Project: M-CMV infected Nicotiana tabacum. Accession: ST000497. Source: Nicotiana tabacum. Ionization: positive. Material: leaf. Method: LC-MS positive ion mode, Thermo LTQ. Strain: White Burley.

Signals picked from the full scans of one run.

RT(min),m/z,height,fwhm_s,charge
4.80,804.4,1.1e4,3,-
4.80,686.2,1.0e4,3,-
4.81,214.3,5.1e4,2,-
4.81,878.5,1.0e4,8,-
4.81,926.4,2.7e4,2,1
4.81,588.1,2.5e4,8,1
4.81,873.5,1.5e4,5,1
4.81,594.6,1.3e4,5,-
4.81,911.9,1.2e4,3,-
4.81,485.2,1.1e4,3,-
4.81,518.3,1.1e4,7,-
4.82,523.5,2.6e4,2,1
4.82,86.3,2.5e4,4,-
4.82,385.3,2.4e4,2,-
4.82,393.3,2.3e4,2,-
4.82,494.5,1.9e4,4,-
4.82,453.9,1.7e4,3,-
4.82,710.5,1.6e4,3,1
4.82,696.1,1.6e4,4,-
4.82,570.3,1.2e4,2,-
4.82,418.3,1.2e4,3,-
4.82,794.8,1.1e4,3,-
4.82,575.5,1.1e4,3,-
4.82,367.4,1.0e4,10,-
4.82,983.3,1.0e4,4,-
4.83,701.4,6.2e4,2,1
4.83,678.4,6.2e4,2,-
4.83,227.2,6.0e4,2,-
4.83,373.3,3.9e4,3,-
4.83,946.9,2.9e4,2,-
4.83,695.5,2.1e4,4,-
4.83,723.6,1.8e4,3,-
4.83,307.3,1.7e4,3,-
4.83,387.4,1.5e4,3,-
4.83,383.3,1.2e4,7,-
4.83,382.4,1.2e4,3,-
4.83,736.6,1.0e4,4,-
4.83,315.4,2.8e4,2,-
4.83,841.7,2.0e4,2,-
4.83,926.8,1.6e4,4,-
